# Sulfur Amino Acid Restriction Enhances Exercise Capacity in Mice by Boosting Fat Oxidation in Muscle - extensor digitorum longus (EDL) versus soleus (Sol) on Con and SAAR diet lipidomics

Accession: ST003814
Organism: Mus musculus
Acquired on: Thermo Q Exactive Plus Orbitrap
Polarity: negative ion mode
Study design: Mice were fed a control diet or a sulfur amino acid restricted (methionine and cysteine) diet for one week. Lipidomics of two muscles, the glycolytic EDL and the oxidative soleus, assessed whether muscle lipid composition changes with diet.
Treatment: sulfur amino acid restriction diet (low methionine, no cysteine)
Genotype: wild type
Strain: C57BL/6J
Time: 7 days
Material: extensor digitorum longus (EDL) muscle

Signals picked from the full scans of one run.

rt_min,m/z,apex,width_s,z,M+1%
9.50,349.274,1.6e5,11,-,-
9.50,299.698,1.6e5,6,-,-
9.50,521.327,1.6e5,8,-,-
9.50,476.083,1.5e5,6,-,-
9.50,528.217,1.2e5,6,-,-
9.50,361.219,9.4e4,8,-,-
9.50,475.163,8.7e4,11,-,-
9.50,660.237,8.1e4,6,-,-
9.53,300.040,7.1e5,8,-,-
9.53,724.276,6.5e5,8,1,36
9.53,437.236,6.4e5,11,1,26
9.53,393.205,5.8e5,10,1,30
9.53,999.813,5.7e5,10,-,-
9.53,611.412,5.0e5,8,1,58
9.53,439.196,3.5e5,10,-,-
9.53,285.243,3.5e5,13,-,-
9.53,435.177,3.4e5,11,-,-
9.53,679.351,2.9e5,8,-,-
9.53,464.037,2.8e5,10,-,-
9.53,779.621,2.7e5,7,1,65
9.53,479.283,2.7e5,13,-,-
9.53,624.500,2.6e5,8,-,-
9.53,850.459,2.5e5,7,1,46
9.53,675.390,2.4e5,10,1,24
9.53,937.565,2.3e5,6,-,-
9.53,339.254,2.2e5,20,-,-
9.53,475.081,2.1e5,11,-,-
9.53,563.408,2.0e5,6,-,-
9.53,956.587,2.0e5,6,-,-
9.53,245.103,1.9e5,10,-,-
9.53,215.092,1.9e5,32,-,-
9.53,484.124,1.9e5,6,-,-
9.53,251.202,1.9e5,33,-,-
9.53,411.215,1.9e5,10,-,-
9.53,284.177,1.8e5,7,-,-
9.53,481.390,1.8e5,14,-,-
9.53,715.443,1.7e5,10,1,59
9.53,525.416,1.7e5,107,-,-
9.53,585.395,1.7e5,7,-,-
9.53,955.583,1.6e5,8,-,-
9.53,257.140,1.6e5,13,-,-
9.53,979.845,1.4e5,8,-,-
9.53,463.306,8.5e4,10,-,-
9.55,727.515,6.8e5,8,1,50
9.55,460.043,6.8e5,13,1,26
9.55,463.208,6.0e5,13,1,29
9.55,463.283,5.9e5,17,-,-
9.55,641.406,2.6e5,8,-,-
9.55,515.387,2.1e5,15,1,33
9.55,977.561,1.8e5,10,1,73
9.55,473.166,1.7e5,7,-,-
9.55,542.406,1.7e5,15,-,-
9.55,439.163,1.6e5,8,-,-
9.55,481.243,1.6e5,10,-,-
9.55,397.178,1.5e5,11,-,-
9.55,705.495,9.9e4,8,-,-
9.55,479.266,8.8e4,8,-,-
9.55,309.102,8.4e4,21,-,-
9.57,826.488,3.7e5,27,1,44
9.57,629.479,3.1e5,10,-,-
9.57,431.330,2.7e5,8,-,-
9.57,384.312,2.0e5,10,-,-
9.57,341.197,2.0e5,11,-,-
9.57,497.421,1.7e5,14,-,-
9.57,744.396,1.2e5,6,-,-
9.57,488.360,1.2e5,11,-,-
9.57,717.379,1.1e5,8,-,-
9.57,405.226,1.0e5,8,-,-
9.57,243.124,9.9e4,20,-,-
9.57,347.259,9.3e4,71,-,-
9.60,239.202,7.1e5,17,-,-
9.60,509.421,6.9e5,17,1,38
9.60,490.302,4.1e5,14,1,27
9.60,681.401,2.9e5,8,1,39
9.60,904.556,2.8e5,21,1,43
9.60,957.596,2.5e5,8,1,77
9.60,553.447,1.9e5,17,-,-
9.60,465.280,1.8e5,14,-,-
9.60,567.463,1.7e5,35,-,-
9.60,519.311,1.6e5,8,-,-
9.60,471.348,1.2e5,43,-,-
9.60,311.380,1.1e5,7,-,-
9.60,369.243,1.1e5,7,-,-
9.60,787.463,1.0e5,15,-,-
9.60,447.346,1.0e5,10,-,-
9.62,539.432,4.5e5,17,1,30
9.62,647.408,3.8e5,7,1,41
9.62,717.411,3.1e5,8,-,-
9.62,464.287,2.0e5,15,-,-
9.62,231.087,1.7e5,17,-,-
9.62,545.398,1.2e5,10,-,-
9.62,769.454,1.1e5,8,-,-
9.62,828.498,1.1e5,15,-,-
9.62,281.176,1.0e5,10,-,-
9.62,365.306,9.9e4,10,-,-
9.62,354.310,9.4e4,6,-,-
9.64,464.314,5.5e5,11,1,25
9.64,971.615,3.2e5,7,1,72
9.64,793.635,1.8e5,7,1,74
9.64,488.098,1.6e5,18,-,-
9.64,487.182,1.2e5,17,-,-
9.64,495.259,1.1e5,7,-,-
9.67,741.531,6.4e5,8,1,42
9.67,542.197,5.7e5,18,1,43
9.67,985.630,4.8e5,7,1,62
9.67,449.192,3.4e5,17,1,34
9.67,465.305,2.9e5,22,-,-
9.67,886.509,2.7e5,48,1,68
9.67,979.614,2.5e5,4,-,-
9.67,465.395,2.5e5,20,1,24
9.67,427.307,2.2e5,20,-,-
9.67,572.417,2.1e5,20,-,-
9.67,478.227,2.1e5,21,-,-
9.67,453.212,1.9e5,22,-,-
9.67,665.398,1.7e5,4,-,-
9.67,765.641,1.6e5,7,-,-
9.67,489.097,1.5e5,8,-,-
9.67,707.382,1.4e5,7,-,-
9.67,609.474,1.4e5,25,-,-
9.67,240.205,1.3e5,18,-,-
9.67,517.403,1.3e5,13,-,-
9.67,457.317,1.2e5,10,-,-
9.67,340.294,1.2e5,10,-,-
9.67,490.099,1.2e5,8,-,-
9.67,355.322,1.1e5,18,-,-
9.67,676.986,1.1e5,11,-,-
9.67,593.479,1.1e5,34,-,-
9.67,325.166,1.0e5,18,-,-
9.69,474.059,7.4e5,18,1,20
9.69,451.252,6.4e5,20,1,37
9.69,481.426,5.7e5,14,1,40
9.69,731.426,5.0e5,17,1,63
9.69,752.307,3.4e5,8,1,46
9.69,493.298,3.1e5,21,1,35
9.69,511.437,3.0e5,14,-,-
9.69,391.230,2.8e5,10,-,-
9.69,478.052,2.4e5,17,-,-
9.69,469.354,2.4e5,11,-,-
9.69,418.275,2.0e5,7,1,26
9.69,689.406,1.9e5,10,-,-
9.69,491.098,1.9e5,18,-,-
9.69,437.363,1.9e5,25,-,-
9.69,453.179,1.6e5,17,-,-
9.69,485.099,1.5e5,7,-,-
9.69,623.489,1.5e5,13,-,-
9.69,544.422,1.4e5,14,-,-
9.69,487.392,1.4e5,4,-,-
9.69,313.751,1.3e5,7,-,-
9.69,534.070,1.2e5,15,-,-
9.69,721.565,1.2e5,15,-,-
9.69,719.512,1.1e5,8,-,-
9.69,250.145,1.1e5,10,-,-
9.69,557.348,1.1e5,8,-,-
9.69,209.155,9.8e4,32,-,-
9.71,611.469,4.6e5,8,1,33
9.71,633.450,3.6e5,10,1,46
9.71,327.290,2.2e5,18,-,-
9.71,748.585,1.4e5,11,-,-
9.71,531.429,1.3e5,7,-,-
9.71,373.239,8.9e4,17,-,-
9.71,549.453,8.9e4,8,-,-
9.71,528.390,8.8e4,10,-,-
9.71,595.458,8.0e4,35,-,-
9.74,541.426,7.2e5,8,1,35
9.74,563.409,4.9e5,10,1,37
9.74,289.217,4.8e5,10,1,28
9.74,379.247,3.0e5,7,-,-
9.74,923.378,2.5e5,8,1,56
9.74,771.469,2.0e5,10,1,69
9.74,559.226,2.0e5,21,-,-
9.74,852.503,1.9e5,20,-,-
9.74,397.332,1.9e5,21,-,-
9.74,645.412,1.6e5,7,-,-
9.74,645.131,1.1e5,6,-,-
9.74,388.285,1.1e5,6,-,-
9.74,477.394,1.1e5,18,-,-
9.74,466.308,1.0e5,25,-,-
9.74,557.479,9.4e4,6,-,-
9.74,371.259,8.6e4,17,-,-
9.74,225.113,7.9e4,20,-,-
9.76,389.291,3.7e5,13,-,-
9.76,275.202,3.3e5,17,-,-
9.76,313.080,2.5e5,10,-,-
9.76,223.028,2.1e5,14,-,-
9.76,265.217,1.5e5,10,-,-
9.76,253.254,1.4e5,11,-,-
9.76,458.085,1.3e5,7,-,-
9.76,387.290,1.2e5,24,-,-
9.76,551.431,1.1e5,46,-,-
9.76,473.364,1.1e5,10,-,-
9.76,391.209,8.8e4,6,-,-
9.76,713.597,8.2e4,11,-,-
9.78,701.391,1.7e5,10,1,58
9.78,927.813,1.2e5,7,-,-
9.78,327.181,9.3e4,17,-,-
9.78,737.641,9.3e4,7,-,-
9.78,740.616,9.2e4,8,-,-
9.81,685.397,2.3e5,22,1,62
9.81,551.408,1.3e5,6,-,-
9.81,591.441,1.2e5,7,-,-
